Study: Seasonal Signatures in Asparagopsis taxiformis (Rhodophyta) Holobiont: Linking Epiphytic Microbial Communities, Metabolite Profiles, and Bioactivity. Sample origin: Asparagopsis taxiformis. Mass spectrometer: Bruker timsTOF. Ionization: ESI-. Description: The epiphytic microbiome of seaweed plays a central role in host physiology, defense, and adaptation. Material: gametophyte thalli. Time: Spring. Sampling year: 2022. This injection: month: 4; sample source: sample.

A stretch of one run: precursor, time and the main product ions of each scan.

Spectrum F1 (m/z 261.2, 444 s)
231.2:100 243.2:77 261.2:40 118.7:21

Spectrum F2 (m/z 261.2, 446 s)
231.2:100 261.2:77 243.2:57 232.2:52

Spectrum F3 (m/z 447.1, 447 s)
126.9:100 315.2:7 200.1:6 288.2:6 267.2:6 313.2:6

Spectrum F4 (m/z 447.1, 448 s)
126.9:100

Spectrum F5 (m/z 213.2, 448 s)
213.2:100

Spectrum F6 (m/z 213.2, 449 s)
213.2:100

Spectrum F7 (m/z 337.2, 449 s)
337.2:100 101.1:19 209.2:15 126.9:13

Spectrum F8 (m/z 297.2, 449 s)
297.2:100 221.1:12 297.2:12

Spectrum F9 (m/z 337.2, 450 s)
337.2:100 209.2:8 174.5:8 210.2:7

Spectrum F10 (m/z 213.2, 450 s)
213.2:100

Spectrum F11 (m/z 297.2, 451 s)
297.2:100 277.2:12

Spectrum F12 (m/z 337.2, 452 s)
337.2:100

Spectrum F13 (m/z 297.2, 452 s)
297.2:100 253.2:16

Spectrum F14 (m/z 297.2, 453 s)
297.2:100 253.3:13

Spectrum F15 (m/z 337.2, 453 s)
337.2:100

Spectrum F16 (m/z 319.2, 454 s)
319.2:100

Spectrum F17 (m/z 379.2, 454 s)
319.2:100

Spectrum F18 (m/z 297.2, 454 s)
297.2:100 253.3:14

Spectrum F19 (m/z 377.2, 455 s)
150.0:100

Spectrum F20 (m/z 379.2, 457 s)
319.2:100 126.9:35

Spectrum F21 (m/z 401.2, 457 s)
255.2:100

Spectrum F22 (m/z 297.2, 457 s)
297.2:100 253.3:8

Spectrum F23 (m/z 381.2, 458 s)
381.2:100 365.2:9 254.2:8 126.9:8

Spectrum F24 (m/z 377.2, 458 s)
300.0:100

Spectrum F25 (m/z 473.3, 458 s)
473.3:100 126.9:64 473.4:16

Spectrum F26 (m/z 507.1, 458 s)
126.9:100 339.2:7 100.0:6 293.2:4 505.3:4

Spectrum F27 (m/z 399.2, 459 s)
102.9:100

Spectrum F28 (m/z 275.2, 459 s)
247.1:100

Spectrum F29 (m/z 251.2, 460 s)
251.2:100

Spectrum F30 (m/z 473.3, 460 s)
473.3:100 126.9:53 141.1:13 102.7:9

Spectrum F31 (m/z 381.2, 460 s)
381.2:100 126.9:25 319.2:11

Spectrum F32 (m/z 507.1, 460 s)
126.9:100 319.2:3

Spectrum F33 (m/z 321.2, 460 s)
321.2:100 223.2:17

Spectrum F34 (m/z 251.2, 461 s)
251.2:100

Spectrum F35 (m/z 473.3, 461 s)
473.3:100 126.9:42 473.3:19 165.1:19 473.4:18

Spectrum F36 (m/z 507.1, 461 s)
126.9:100

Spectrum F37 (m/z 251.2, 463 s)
251.2:100 123.0:37 188.9:36 126.9:32

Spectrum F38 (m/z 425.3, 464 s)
425.3:100 126.9:30

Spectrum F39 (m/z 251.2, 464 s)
251.2:100

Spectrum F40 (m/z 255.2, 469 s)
255.2:100

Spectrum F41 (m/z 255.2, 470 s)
255.2:100

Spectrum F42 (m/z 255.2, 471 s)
255.2:100

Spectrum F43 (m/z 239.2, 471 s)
239.2:100 221.1:36

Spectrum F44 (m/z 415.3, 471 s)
415.3:100 126.9:46 358.8:32 255.2:31

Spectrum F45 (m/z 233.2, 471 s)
233.2:100

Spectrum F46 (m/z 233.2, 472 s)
233.2:100

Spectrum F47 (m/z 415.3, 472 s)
415.3:100 126.9:30 126.9:27 358.8:16 195.1:16

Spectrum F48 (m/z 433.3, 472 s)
126.9:100

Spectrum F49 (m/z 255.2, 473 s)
255.2:100

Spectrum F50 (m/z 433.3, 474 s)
323.2:100 126.9:94 295.2:94 231.0:80

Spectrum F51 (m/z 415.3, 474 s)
415.3:100 126.9:37 221.1:16

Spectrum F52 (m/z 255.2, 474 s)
255.2:100

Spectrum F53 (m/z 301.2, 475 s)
255.2:100 301.2:68 301.2:30

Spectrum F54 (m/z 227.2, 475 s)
227.2:100

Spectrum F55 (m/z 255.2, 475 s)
255.2:100

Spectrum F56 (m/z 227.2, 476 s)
227.2:100 209.2:3

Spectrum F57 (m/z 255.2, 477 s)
255.2:100

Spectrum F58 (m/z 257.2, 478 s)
256.2:100

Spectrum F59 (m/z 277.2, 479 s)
277.2:100 205.2:69

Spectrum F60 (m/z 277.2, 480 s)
277.2:100 116.9:21 177.8:17 205.2:17

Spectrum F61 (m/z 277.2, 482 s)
277.2:100 256.9:41 223.1:27

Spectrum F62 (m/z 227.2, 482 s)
227.2:100 209.2:2

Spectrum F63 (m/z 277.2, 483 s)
277.2:100

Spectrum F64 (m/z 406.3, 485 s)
389.3:100

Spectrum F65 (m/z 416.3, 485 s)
314.2:100

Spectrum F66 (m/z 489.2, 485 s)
116.9:100 407.3:36 117.9:23 429.2:22 126.9:20 395.8:18

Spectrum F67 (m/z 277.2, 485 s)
277.2:100

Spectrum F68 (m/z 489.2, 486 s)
116.9:100 117.9:58 255.2:55 425.1:41

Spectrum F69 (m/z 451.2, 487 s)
392.3:100 315.7:49 215.1:47 390.3:46

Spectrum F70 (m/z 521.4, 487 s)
126.9:100 295.0:25 141.1:18

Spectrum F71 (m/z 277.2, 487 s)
277.2:100 277.2:32 116.9:21

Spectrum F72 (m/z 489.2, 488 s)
116.9:100 429.2:70 126.9:65

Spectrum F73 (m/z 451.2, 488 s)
126.9:100 363.2:49 199.2:43

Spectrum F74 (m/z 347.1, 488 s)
126.9:100 289.0:82 347.0:38

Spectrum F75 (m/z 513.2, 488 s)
126.9:100 469.2:33

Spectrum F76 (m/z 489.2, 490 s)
255.2:100 126.7:62 228.9:54 126.9:53

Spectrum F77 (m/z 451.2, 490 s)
100.1:100 126.9:95 392.3:95

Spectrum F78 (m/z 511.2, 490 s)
126.9:100 329.2:47

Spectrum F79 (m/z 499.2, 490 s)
126.9:100 142.1:19

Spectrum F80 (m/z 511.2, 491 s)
126.9:100

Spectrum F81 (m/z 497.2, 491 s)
126.9:100 124.9:27

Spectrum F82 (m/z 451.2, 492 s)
100.9:100

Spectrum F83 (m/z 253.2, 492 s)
253.2:100

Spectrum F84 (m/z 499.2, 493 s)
126.9:100

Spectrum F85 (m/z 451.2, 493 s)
126.9:100 407.3:86

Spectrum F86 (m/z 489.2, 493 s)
116.9:100

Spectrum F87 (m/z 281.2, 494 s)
281.2:100

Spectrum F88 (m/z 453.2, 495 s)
407.3:100 408.3:64

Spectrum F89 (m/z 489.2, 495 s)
126.9:100

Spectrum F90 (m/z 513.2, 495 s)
126.9:100

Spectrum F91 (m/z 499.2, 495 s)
126.9:100 126.9:14 124.9:12 151.1:10

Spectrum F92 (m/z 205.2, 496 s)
205.2:100 189.1:3

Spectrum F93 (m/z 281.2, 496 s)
281.2:100

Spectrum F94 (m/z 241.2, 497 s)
241.2:100

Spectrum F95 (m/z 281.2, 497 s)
281.2:100

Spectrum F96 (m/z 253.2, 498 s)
253.2:100

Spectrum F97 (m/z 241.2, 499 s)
241.2:100

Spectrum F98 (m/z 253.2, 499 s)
253.2:100 235.2:5

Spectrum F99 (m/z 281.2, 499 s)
281.2:100

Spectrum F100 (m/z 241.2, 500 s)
241.2:100
